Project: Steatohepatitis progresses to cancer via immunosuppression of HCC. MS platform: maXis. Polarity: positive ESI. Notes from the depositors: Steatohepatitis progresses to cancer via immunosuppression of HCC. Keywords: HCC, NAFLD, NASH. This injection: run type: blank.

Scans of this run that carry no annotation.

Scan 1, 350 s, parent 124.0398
peaks <- data.frame(x = c(96.0478, 101.0087, 113.9687, 114.9617, 124.0414),
  i = c(5, 4, 8, 3, 100))

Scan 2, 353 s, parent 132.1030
peaks <- data.frame(x = c(86.0972, 87.1059, 115.9627, 120.0118, 132.1036),
  i = c(100, 10, 5, 9, 72))

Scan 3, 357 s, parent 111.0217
peaks <- data.frame(x = c(87.0064, 96.0102, 99.0155, 100.0241, 109.0211),
  i = c(100, 22, 71, 22, 27))

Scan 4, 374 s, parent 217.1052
peaks <- data.frame(x = c(123.8890, 149.0104, 150.9957, 151.9475, 158.0114, 174.9534, 174.9867, 194.9854, 198.1187, 217.1059),
  i = c(9, 12, 9, 8, 8, 8, 9, 18, 10, 100))

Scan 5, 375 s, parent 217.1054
peaks <- data.frame(x = c(83.0903, 131.0051, 133.9247, 135.9248, 144.0502, 155.9726, 169.9473, 177.0061, 195.0178, 217.1056),
  i = c(10, 12, 10, 10, 10, 15, 10, 23, 23, 100))

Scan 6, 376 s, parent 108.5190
peaks <- data.frame(x = c(80.9489, 87.0072, 98.5140),
  i = c(11, 9, 100))

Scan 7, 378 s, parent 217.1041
peaks <- data.frame(x = c(105.0374, 116.0014, 128.9870, 146.9962, 149.0143, 174.9823, 184.0137, 192.9837, 194.9949, 217.1048),
  i = c(9, 11, 12, 10, 12, 12, 13, 10, 10, 100))

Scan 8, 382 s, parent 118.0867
peaks <- data.frame(x = c(92.0136, 112.9589, 118.0883),
  i = c(5, 8, 100))

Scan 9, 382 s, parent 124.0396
peaks <- data.frame(x = c(104.0146, 105.0117, 113.0074, 124.0414),
  i = c(6, 4, 6, 100))

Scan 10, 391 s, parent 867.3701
peaks <- data.frame(x = c(437.1893, 453.1678, 454.1695, 455.1696),
  i = c(5, 100, 22, 17))

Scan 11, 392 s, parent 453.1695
peaks <- data.frame(x = c(79.0234, 151.9734, 250.9855, 270.3135, 282.9829, 288.8410, 366.9882, 373.8893, 401.0738, 404.2321),
  i = c(64, 82, 80, 66, 75, 86, 70, 100, 77, 98))

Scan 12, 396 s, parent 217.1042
peaks <- data.frame(x = c(93.0713, 100.9943, 126.1031, 128.0218, 133.9272, 151.9173, 167.0047, 170.9903, 204.0208, 217.1043),
  i = c(13, 11, 14, 9, 10, 10, 13, 15, 10, 100))

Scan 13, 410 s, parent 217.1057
peaks <- data.frame(x = c(87.8709, 134.9672, 136.0531, 149.0119, 157.0085, 190.9689, 194.9948, 195.9933, 212.9989, 217.1029),
  i = c(22, 15, 15, 13, 17, 16, 17, 13, 14, 100))

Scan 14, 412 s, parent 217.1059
peaks <- data.frame(x = c(97.9896, 116.0060, 125.0339, 131.0005, 135.1197, 135.9172, 148.0193, 195.0186, 212.8608, 217.1021),
  i = c(8, 9, 11, 11, 8, 15, 9, 12, 8, 100))

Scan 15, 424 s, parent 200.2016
peaks <- data.frame(x = c(76.9313, 116.9737, 134.9624, 157.9699, 159.9662, 175.9850, 180.9940, 186.0953, 195.9677, 200.2022),
  i = c(7, 8, 8, 10, 15, 29, 8, 9, 8, 100))

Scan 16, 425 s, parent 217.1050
peaks <- data.frame(x = c(81.0438, 90.9689, 134.9260, 151.9337, 167.9184, 174.9423, 175.0295, 193.9630, 195.0143, 217.1047),
  i = c(12, 11, 10, 11, 13, 9, 19, 11, 13, 100))

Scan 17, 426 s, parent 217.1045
peaks <- data.frame(x = c(133.9302, 134.8880, 134.9629, 153.9330, 174.9618, 194.9877, 201.2020, 202.0751, 214.9659, 217.1077),
  i = c(23, 11, 12, 12, 12, 23, 12, 17, 14, 100))

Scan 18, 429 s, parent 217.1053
peaks <- data.frame(x = c(92.8990, 133.9330, 153.9377, 167.0253, 167.9797, 174.9646, 175.0001, 177.0078, 211.9866, 217.1018),
  i = c(10, 18, 9, 12, 13, 16, 17, 23, 12, 100))

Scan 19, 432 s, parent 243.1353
peaks <- data.frame(x = c(175.0199, 177.9512, 195.9669, 197.0355, 202.8968, 208.8792, 218.1250, 226.1125, 236.8604, 243.1333),
  i = c(15, 14, 12, 10, 13, 13, 14, 10, 16, 100))

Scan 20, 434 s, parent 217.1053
peaks <- data.frame(x = c(133.9197, 149.0179, 168.0150, 171.1472, 175.9930, 178.1073, 191.1541, 195.1050, 202.1403, 217.1061),
  i = c(7, 10, 13, 8, 9, 8, 8, 10, 9, 100))

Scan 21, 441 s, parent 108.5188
peaks <- data.frame(x = c(86.0301, 87.0055, 95.5108, 98.5134),
  i = c(6, 24, 17, 100))

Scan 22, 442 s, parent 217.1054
peaks <- data.frame(x = c(133.9300, 135.9235, 148.0006, 149.0168, 151.9682, 157.9663, 160.9927, 174.9495, 192.9155, 217.1053),
  i = c(10, 13, 8, 7, 8, 9, 12, 10, 13, 100))

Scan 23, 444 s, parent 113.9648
peaks <- data.frame(x = c(90.9473, 94.9995, 99.0210, 101.0150, 113.9656),
  i = c(7, 14, 14, 16, 100))

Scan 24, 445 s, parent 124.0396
peaks <- data.frame(x = c(84.9600, 113.9630, 115.9649, 117.9312, 124.0417),
  i = c(16, 6, 5, 8, 100))

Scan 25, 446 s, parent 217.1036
peaks <- data.frame(x = c(133.9265, 135.9287, 146.0548, 151.9405, 151.9859, 168.9968, 174.9581, 176.9586, 192.9177, 206.1227),
  i = c(83, 28, 28, 92, 38, 31, 100, 41, 61, 30))

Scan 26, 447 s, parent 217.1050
peaks <- data.frame(x = c(97.9668, 135.1168, 135.9228, 151.9438, 161.9687, 176.9355, 192.9787, 194.1104, 194.9955, 217.1057),
  i = c(12, 16, 14, 13, 16, 14, 13, 12, 14, 100))

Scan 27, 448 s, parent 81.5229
peaks <- data.frame(x = c(76.5167, 79.0191, 79.2052, 79.5213),
  i = c(25, 100, 9, 55))

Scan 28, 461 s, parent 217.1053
peaks <- data.frame(x = c(98.9757, 133.9293, 135.9251, 155.9380, 159.0595, 174.9566, 177.0074, 192.9868, 210.9906, 217.1054),
  i = c(15, 25, 20, 14, 13, 23, 18, 24, 14, 100))

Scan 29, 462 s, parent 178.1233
peaks <- data.frame(x = c(76.9287, 119.0456, 120.0544, 131.0016, 135.9276, 137.0606, 150.0255, 153.9220, 153.9637, 178.1198),
  i = c(8, 17, 8, 8, 12, 8, 13, 8, 13, 100))

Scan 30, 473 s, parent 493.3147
peaks <- data.frame(x = c(141.0000, 298.8855, 299.2642, 332.8991, 376.0018, 399.6857, 412.1338, 420.4850, 436.0367, 493.3104),
  i = c(10, 7, 8, 8, 8, 8, 10, 9, 15, 100))
